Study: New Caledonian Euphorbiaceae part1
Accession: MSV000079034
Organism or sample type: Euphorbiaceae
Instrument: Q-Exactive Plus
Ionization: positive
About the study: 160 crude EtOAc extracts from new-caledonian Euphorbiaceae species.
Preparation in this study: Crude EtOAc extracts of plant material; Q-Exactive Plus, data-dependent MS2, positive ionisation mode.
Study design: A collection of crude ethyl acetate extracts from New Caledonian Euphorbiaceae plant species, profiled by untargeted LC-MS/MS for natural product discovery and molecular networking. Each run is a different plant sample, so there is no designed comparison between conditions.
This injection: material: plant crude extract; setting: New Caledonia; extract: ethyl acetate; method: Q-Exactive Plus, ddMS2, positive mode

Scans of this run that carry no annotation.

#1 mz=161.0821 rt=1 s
strong (40-100%): [68.0501, 93.0451, 120.0558, 161.0822]
medium (10-40%): [54.0344, 95.0608, 96.0448, 119.0604, 121.0634, 134.0716]
weak (0-10%): [79.0296, 92.0499, 108.0559, 111.0555]

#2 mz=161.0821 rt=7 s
strong (40-100%): [93.0451, 120.0559, 161.0822]
medium (10-40%): [68.0501, 95.0605, 96.0447, 121.0636]
weak (0-10%): [54.0345, 57.0833, 119.0605, 126.0391, 134.0710]

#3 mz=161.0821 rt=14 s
strong (40-100%): [93.0451, 120.0557, 161.0823]
medium (10-40%): [68.0501, 95.0609, 96.0446, 111.0558, 119.0607, 121.0638]
weak (0-10%): [54.0346, 67.0298, 79.0295, 92.0497, 134.0717]

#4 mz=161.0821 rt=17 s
strong (40-100%): [93.0451, 120.0558, 161.0823]
medium (10-40%): [68.0501, 79.0295, 95.0605, 96.0448, 121.0638, 134.0711]
weak (0-10%): [54.0345, 76.0610, 119.0602]

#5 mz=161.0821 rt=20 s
strong (40-100%): [93.0451, 120.0559, 161.0819]
medium (10-40%): [68.0501, 95.0606, 96.0447, 119.0607, 121.0636]
weak (0-10%): [54.0344, 69.0454, 79.0294, 92.0497, 108.0562, 134.0707]

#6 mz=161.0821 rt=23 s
strong (40-100%): [93.0451, 120.0557, 161.0821]
medium (10-40%): [54.0345, 68.0500, 79.0296, 95.0605, 96.0448, 119.0606, 121.0635, 134.0711]
weak (0-10%): [67.0298, 108.0557, 136.8443]

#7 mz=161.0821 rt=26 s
strong (40-100%): [93.0451, 120.0558, 161.0824]
medium (10-40%): [68.0501, 79.0297, 95.0607, 96.0449, 119.0603, 121.0636, 134.0710]
weak (0-10%): [54.0346, 56.0122, 130.8953, 139.9476]

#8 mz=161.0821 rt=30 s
strong (40-100%): [68.0501, 93.0453, 120.0558, 161.0821]
medium (10-40%): [54.0344, 79.0296, 95.0605, 96.0448, 119.0607, 121.0632, 134.0713]
weak (0-10%): [92.0501, 108.0562, 111.0554]

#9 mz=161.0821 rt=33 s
strong (40-100%): [93.0452, 120.0557, 161.0822]
medium (10-40%): [68.0500, 95.0606, 96.0447, 119.0603, 121.0634, 134.0713]
weak (0-10%): [54.0345, 69.0453, 79.0295, 92.0495, 111.0557]

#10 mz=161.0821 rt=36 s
strong (40-100%): [93.0452, 120.0557, 161.0820]
medium (10-40%): [54.0345, 68.0501, 95.0610, 96.0448, 119.0604, 121.0636]
weak (0-10%): [67.0297, 79.0297, 108.0560, 111.0555, 134.0709]

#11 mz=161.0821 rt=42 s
strong (40-100%): [93.0451, 120.0555, 161.0823]
medium (10-40%): [68.0500, 96.0448, 119.0605, 121.0634]
weak (0-10%): [63.9609, 92.0493, 95.0611, 108.0554, 111.0553, 134.0705]

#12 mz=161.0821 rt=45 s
strong (40-100%): [68.0500, 93.0452, 120.0558, 161.0822]
medium (10-40%): [64.8985, 64.9020, 95.0608, 96.0447, 119.0605, 121.0637, 134.0714]
weak (0-10%): [54.0345, 92.0499, 111.0554]

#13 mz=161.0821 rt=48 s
strong (40-100%): [93.0448, 120.0553, 121.0633, 161.0816]
medium (10-40%): [68.0498, 79.0293, 95.0602, 96.0444, 105.0696, 119.0603, 119.0852, 134.0708]
weak (0-10%): [54.0343, 133.1006]

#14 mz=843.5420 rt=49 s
strong (40-100%): [503.2437]
medium (10-40%): [504.2471, 521.2542, 565.2442]
weak (0-10%): [69.0705, 477.2674, 491.2054, 492.2105, 493.2648, 522.2582, 537.2494, 566.2471]

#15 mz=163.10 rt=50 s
strong (40-100%): [113.9638]
medium (10-40%): [72.9376, 84.9601, 90.9480, 131.9741]
weak (0-10%): [71.9408, 99.9483, 102.9705, 112.9669, 133.9534]

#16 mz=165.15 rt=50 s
strong (40-100%): [115.9642]
medium (10-40%): [116.9719, 133.9745]
weak (0-10%): [72.9376, 79.0217, 84.9461, 102.9565, 113.9639, 114.9657, 114.9861, 123.9914, 131.9742, 142.9666, 165.1469]

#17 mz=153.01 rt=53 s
strong (40-100%): [79.0210, 109.0111, 123.0084]
medium (10-40%): [61.0104, 63.0062, 72.9369, 101.0137, 111.9686, 118.0164, 122.9421, 130.9665, 141.0161, 148.9770, 150.9510]

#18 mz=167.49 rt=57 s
strong (40-100%): [79.0217, 134.9197]
medium (10-40%): [61.0113, 62.9905, 71.9299, 72.9376, 78.0139, 90.9481, 114.9864, 116.9093, 134.9561, 150.9510, 152.9302, 157.0109]

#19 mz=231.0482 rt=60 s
strong (40-100%): [85.9801]
medium (10-40%): [114.0915, 231.0483]
weak (0-10%): [61.0113, 84.9722, 131.1178, 148.9704, 150.9511, 170.9553, 213.1606]

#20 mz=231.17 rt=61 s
strong (40-100%): [114.0915]
medium (10-40%): [85.9801, 131.1179, 213.1596]
weak (0-10%): [55.0549, 83.0496, 96.0811, 101.0601, 115.0948, 214.1440]

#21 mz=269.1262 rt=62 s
strong (40-100%): [62.0191, 63.0269, 145.0857, 146.9461]
medium (10-40%): [61.0113, 79.0216, 85.0652, 146.0893, 162.9513, 163.9593, 179.9543, 209.9648]
weak (0-10%): [165.9756, 191.9547]

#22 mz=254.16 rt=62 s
strong (40-100%): [132.9608, 148.9557, 150.9710, 176.9508, 194.9608]
medium (10-40%): [61.0113, 166.9662, 192.9620]
weak (0-10%): [62.0189, 79.0214, 81.0701, 124.8635, 136.9378, 193.9632]

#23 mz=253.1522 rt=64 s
strong (40-100%): [253.1519]
medium (10-40%): [61.0113, 64.9308, 192.9619]
weak (0-10%): [62.0191, 79.0215, 93.9462, 118.8684, 122.0596, 183.9638, 234.7715]

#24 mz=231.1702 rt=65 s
strong (40-100%): [114.0915]
medium (10-40%): [131.1179, 213.1594]
weak (0-10%): [55.0549, 61.0112, 83.0494, 85.9799, 101.0600, 115.0948, 170.9563, 214.1438]

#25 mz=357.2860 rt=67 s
strong (40-100%): [114.0915, 227.1752, 244.2016, 357.2857]
medium (10-40%): [96.0810, 131.1178, 209.1648, 322.2479, 339.2756, 340.2586]
weak (0-10%): [226.1913, 228.1793, 245.2044, 341.2612]

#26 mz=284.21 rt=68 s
strong (40-100%): [89.0601, 224.9272]
medium (10-40%): [133.0857]
weak (0-10%): [61.0114, 90.0632, 131.0442]

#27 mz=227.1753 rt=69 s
strong (40-100%): [227.1753]
medium (10-40%): [96.0811, 114.0916, 209.1648]
weak (0-10%): [61.0113, 69.0704, 79.0547, 113.1076, 115.0757, 139.0090, 150.9511, 165.0066, 167.0036, 203.9376]

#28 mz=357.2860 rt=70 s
strong (40-100%): [114.0915, 227.1751, 244.2017, 357.2858]
medium (10-40%): [96.0811, 131.1178, 209.1647, 226.1910, 322.2484, 339.2747, 340.2585]
weak (0-10%): [113.1077, 228.1789, 245.2051]

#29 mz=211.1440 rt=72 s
strong (40-100%): [166.1224, 194.1174]
medium (10-40%): [69.0704, 96.0810, 98.0603, 110.0602, 114.0915, 148.1121, 176.1067]
weak (0-10%): [112.0758, 152.1068, 167.1254, 195.1204, 211.1442]

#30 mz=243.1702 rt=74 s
strong (40-100%): [114.0914]
medium (10-40%): [85.0652, 113.0599, 131.1178]
weak (0-10%): [67.0548, 115.0948, 140.0466, 181.0492, 208.1332, 227.1750]

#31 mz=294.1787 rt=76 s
strong (40-100%): [294.1786]
medium (10-40%): [234.9879]
weak (0-10%): [61.0111, 64.9420, 79.0215, 216.9778, 235.7326, 235.7636]

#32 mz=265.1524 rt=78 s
strong (40-100%): [265.1519]
medium (10-40%): [142.9504]
weak (0-10%): [61.0113, 62.0190, 79.0216, 163.0711, 175.1938, 176.9698, 177.0543, 185.0327, 186.9394, 187.9167, 204.9488, 204.9655]

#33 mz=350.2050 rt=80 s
strong (40-100%): [332.1944, 350.2054]
medium (10-40%): [333.1977]

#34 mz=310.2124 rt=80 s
strong (40-100%): [114.0915, 152.1069, 180.1018]
medium (10-40%): [84.0447, 96.0448, 131.1178, 162.0910, 179.1174]
weak (0-10%): [134.0962, 153.1102, 163.0941, 181.1053]

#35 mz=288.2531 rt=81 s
strong (40-100%): [102.0916]
medium (10-40%): [62.0607, 202.1801, 288.2531]
weak (0-10%): [63.9943, 63.9982, 69.0705, 85.0652, 103.0948, 123.1173, 128.1071, 184.1691]

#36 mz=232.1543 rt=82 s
strong (40-100%): [114.0915]
medium (10-40%): [132.1019, 214.1436]
weak (0-10%): [55.0549, 69.0705, 83.0496, 96.0810, 101.0598, 115.0755, 115.0949, 215.1463]

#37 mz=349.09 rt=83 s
strong (40-100%): [185.0417]
medium (10-40%): [65.9440, 65.9472, 187.0367, 349.0894]
weak (0-10%): [69.8791, 107.0740, 320.2619]

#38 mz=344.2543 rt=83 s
strong (40-100%): [114.0915]
medium (10-40%): [131.1179, 227.1753, 228.1594, 244.2016, 326.2435, 327.2253]
weak (0-10%): [69.0703, 89.0601, 96.0811, 115.0946, 133.0860, 214.1438, 228.1792]

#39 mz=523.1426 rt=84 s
strong (40-100%): [215.0311, 331.0995, 523.1414]
weak (0-10%): [233.8719, 282.3450]

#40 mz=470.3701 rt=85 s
strong (40-100%): [114.0915, 209.1648, 227.1753, 244.2019, 340.2590, 357.2857, 470.3701]
medium (10-40%): [96.0810, 131.1179, 226.1913, 322.2485, 339.2756, 452.3580, 453.3436]

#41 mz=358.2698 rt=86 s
strong (40-100%): [114.0915, 228.1593]
medium (10-40%): [96.0812, 209.1650, 227.1753, 245.1858, 340.2591, 341.2424, 358.2696]
weak (0-10%): [115.0950, 131.1178, 132.1019, 229.1627, 322.2493]

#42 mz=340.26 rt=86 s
strong (40-100%): [96.0811, 114.0915, 209.1647, 227.1751]
medium (10-40%): [69.0704, 113.1075, 226.1915, 322.2478, 340.2613]
weak (0-10%): [115.0948, 210.1670, 226.8934, 228.1591, 323.2506]

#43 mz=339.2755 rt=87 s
strong (40-100%): [339.2753]
medium (10-40%): [96.0811, 114.0915, 227.1752]
weak (0-10%): [69.0705, 113.1075, 115.0950, 131.1180, 209.1648, 226.1914, 322.2478]

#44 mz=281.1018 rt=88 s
strong (40-100%): [81.0339, 204.0780, 221.0804]
medium (10-40%): [55.0185, 64.9518, 181.0859, 191.0704, 192.0782, 206.0572, 219.0648, 220.0736, 234.0882, 235.0964, 263.0911]

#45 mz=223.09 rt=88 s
strong (40-100%): [62.0191]
medium (10-40%): [55.9351, 71.9299]
weak (0-10%): [61.0113, 72.9377, 90.9481, 105.9172, 118.9254, 150.9513, 151.9584, 155.9747, 177.9555, 178.9461, 196.9561]

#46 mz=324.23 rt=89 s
strong (40-100%): [114.0915, 152.1069, 194.1175]
medium (10-40%): [98.0602, 131.1178, 176.1069, 193.1334]
weak (0-10%): [110.0604, 153.1102, 166.1221, 195.1214, 228.9288, 246.9388, 263.9421]

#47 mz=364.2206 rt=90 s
strong (40-100%): [346.2100, 364.2205]
medium (10-40%): [347.2134]
weak (0-10%): [292.1993]

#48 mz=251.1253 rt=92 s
strong (40-100%): [251.1249]
weak (0-10%): [73.0473, 91.0578, 109.1013, 191.1788, 192.0773]

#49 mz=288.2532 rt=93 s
strong (40-100%): [102.0916, 288.2531]
medium (10-40%): [62.0607, 69.0704, 184.1695, 188.1644, 202.1800]
weak (0-10%): [63.9959, 84.0812, 85.0651, 128.1068, 148.1332, 185.1730, 203.1833]

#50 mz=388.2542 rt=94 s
strong (40-100%): [89.0601]
medium (10-40%): [64.0228, 114.0914, 115.0951, 133.0858]
weak (0-10%): [87.0444, 90.0634]

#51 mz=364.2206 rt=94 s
strong (40-100%): [346.2099]
medium (10-40%): [347.2124, 364.2206]

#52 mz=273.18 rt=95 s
strong (40-100%): [114.0915]
medium (10-40%): [79.0218, 105.9173, 133.9483, 151.9589, 195.9487]
weak (0-10%): [61.0113, 62.0191, 90.9482, 117.9172, 118.9248, 132.1020, 135.9275, 142.0862]

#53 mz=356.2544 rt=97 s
strong (40-100%): [114.0915]
medium (10-40%): [85.0652, 131.1179, 208.1331, 227.1752]
weak (0-10%): [96.0811, 113.0598, 113.1074, 115.0950, 190.1224, 207.1499, 226.1913, 228.1595, 244.2017]

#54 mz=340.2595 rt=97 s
strong (40-100%): [114.0915, 209.1647, 227.1751, 322.2487, 340.2593]
medium (10-40%): [96.0811, 113.1075, 226.1911, 323.2531]
weak (0-10%): [69.0704, 115.0950, 210.1679, 228.1581, 228.1790]

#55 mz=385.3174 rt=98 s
strong (40-100%): [114.0915, 322.2489]
medium (10-40%): [209.1642, 227.1753, 340.2585]
weak (0-10%): [96.0814, 115.0948, 131.1175, 224.1369, 226.1914, 236.1149, 244.2015, 323.2523, 324.9012]

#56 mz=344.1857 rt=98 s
strong (40-100%): [58.0658, 344.1854]
medium (10-40%): [137.0596, 143.0490, 151.0752, 175.0753, 299.1274]
weak (0-10%): [176.0784, 177.0910, 192.1017, 239.1070, 267.1018, 269.1167, 301.1433]

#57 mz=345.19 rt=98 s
strong (40-100%): [58.0658]
medium (10-40%): [137.0596, 143.0491, 151.0753, 175.0753, 299.1277, 345.1888]
weak (0-10%): [59.0692, 138.0629, 176.0786, 267.1016, 269.1173, 300.1309, 301.1431]

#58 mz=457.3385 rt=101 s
strong (40-100%): [114.0915, 227.1753]
medium (10-40%): [96.0812, 131.1181, 228.1591, 244.2020, 340.2590, 439.3276]
weak (0-10%): [209.1648, 226.1912, 327.2270, 341.2455, 357.2863, 440.3124]

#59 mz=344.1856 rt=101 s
strong (40-100%): [58.0658, 344.1855]
medium (10-40%): [137.0597, 143.0487, 175.0753, 299.1284]
weak (0-10%): [79.0216, 114.0915, 151.0752, 267.1002, 269.1176, 283.9062, 301.1430]

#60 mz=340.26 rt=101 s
strong (40-100%): [96.0811, 114.0915, 209.1648, 227.1752, 340.2588]
medium (10-40%): [69.0704, 113.1075, 226.1912, 228.1593, 322.2488]
weak (0-10%): [97.0651, 115.0752, 150.9506, 210.1682]
